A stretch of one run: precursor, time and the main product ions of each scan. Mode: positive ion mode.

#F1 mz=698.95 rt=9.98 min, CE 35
* mz 585.01 intensity 1.000
* mz 602.61 intensity 0.032
* mz 604.23 intensity 0.170
* mz 604.95 intensity 0.601
* mz 622.36 intensity 0.062
* mz 680.23 intensity 0.057
* mz 680.87 intensity 0.120

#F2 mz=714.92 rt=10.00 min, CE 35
* mz 601.08 intensity 1.000
* mz 620.95 intensity 0.135

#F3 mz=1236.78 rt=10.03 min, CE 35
* mz 991.05 intensity 0.186
* mz 1008.34 intensity 0.368
* mz 1009.03 intensity 0.311
* mz 1104.84 intensity 0.252
* mz 1122.93 intensity 0.713
* mz 1142.21 intensity 0.408
* mz 1143.00 intensity 1.000
* mz 1160.60 intensity 0.241
* mz 1179.35 intensity 0.232
* mz 1219.12 intensity 0.553

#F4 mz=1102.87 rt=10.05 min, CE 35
* mz 860.54 intensity 0.100
* mz 914.75 intensity 0.138
* mz 987.85 intensity 0.324
* mz 988.93 intensity 0.626
* mz 1008.80 intensity 1.000
* mz 1026.66 intensity 0.151
* mz 1045.34 intensity 0.111
* mz 1055.86 intensity 0.107
* mz 1084.35 intensity 0.253
* mz 1085.21 intensity 0.215

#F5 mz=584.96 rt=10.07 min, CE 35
* mz 355.08 intensity 0.036
* mz 377.04 intensity 0.094
* mz 395.05 intensity 0.037
* mz 448.98 intensity 0.226
* mz 471.12 intensity 0.557
* mz 488.99 intensity 0.145
* mz 491.09 intensity 0.279
* mz 567.06 intensity 1.000
* mz 568.20 intensity 0.167
* mz 585.04 intensity 0.034

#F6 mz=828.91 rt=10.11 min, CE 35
* mz 713.87 intensity 0.725
* mz 714.59 intensity 0.856
* mz 733.94 intensity 0.401
* mz 734.97 intensity 0.707
* mz 753.00 intensity 0.404
* mz 762.26 intensity 0.524
* mz 772.01 intensity 0.712
* mz 810.02 intensity 0.291
* mz 810.98 intensity 1.000
* mz 828.68 intensity 0.340

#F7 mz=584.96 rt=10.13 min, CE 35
* mz 355.09 intensity 0.030
* mz 377.03 intensity 0.108
* mz 449.05 intensity 0.220
* mz 470.98 intensity 0.542
* mz 488.97 intensity 0.115
* mz 490.97 intensity 0.266
* mz 549.13 intensity 0.036
* mz 567.06 intensity 1.000
* mz 568.23 intensity 0.141
* mz 585.08 intensity 0.034

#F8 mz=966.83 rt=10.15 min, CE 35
* mz 778.62 intensity 0.071
* mz 834.55 intensity 0.067
* mz 836.79 intensity 0.148
* mz 852.20 intensity 0.209
* mz 853.19 intensity 0.132
* mz 872.69 intensity 1.000
* mz 873.41 intensity 0.073
* mz 908.86 intensity 0.061
* mz 948.32 intensity 0.136
* mz 949.13 intensity 0.098

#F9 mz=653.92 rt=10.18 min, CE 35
* mz 522.76 intensity 0.126
* mz 558.88 intensity 0.384
* mz 559.72 intensity 0.131
* mz 560.41 intensity 0.142
* mz 563.26 intensity 0.084
* mz 576.79 intensity 0.117
* mz 582.09 intensity 0.115
* mz 620.15 intensity 0.138
* mz 635.10 intensity 1.000
* mz 636.14 intensity 0.458

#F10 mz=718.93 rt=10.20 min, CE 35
* mz 604.13 intensity 0.048
* mz 605.03 intensity 0.131
* mz 607.04 intensity 0.040
* mz 624.96 intensity 0.057
* mz 700.97 intensity 1.000

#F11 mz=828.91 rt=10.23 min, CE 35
* mz 714.14 intensity 0.279
* mz 715.00 intensity 0.626
* mz 734.07 intensity 0.322
* mz 734.89 intensity 1.000
* mz 752.77 intensity 0.477
* mz 763.30 intensity 0.591
* mz 770.95 intensity 0.295
* mz 772.06 intensity 0.621
* mz 809.85 intensity 0.550
* mz 811.00 intensity 0.933

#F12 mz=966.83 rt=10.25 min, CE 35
* mz 778.78 intensity 0.098
* mz 852.09 intensity 0.449
* mz 853.09 intensity 0.192
* mz 872.13 intensity 0.205
* mz 872.99 intensity 1.000
* mz 894.27 intensity 0.092
* mz 910.01 intensity 0.084
* mz 930.43 intensity 0.143
* mz 948.03 intensity 0.107
* mz 948.88 intensity 0.237

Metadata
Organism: Homo sapiens
Mass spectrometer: Thermo LTQ XL
Study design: In-gel proteomic characterization of pooled exercise-induced sweat to deepen coverage of the sweat protein content. Pooled sweat was separated on two SDS-PAGE gels with different loading (peptide-based vs protein-based), and gel slices were analysed.
Fraction: gel slice M
Treatment: exercise on treadmill
Method: gel loaded with 2ug_Protein
Material: sweat
Sample: chromatography: Reversed phase; Easy-Spray PepMap 50µm x 150µm, 100Å, 2µm
Dataset: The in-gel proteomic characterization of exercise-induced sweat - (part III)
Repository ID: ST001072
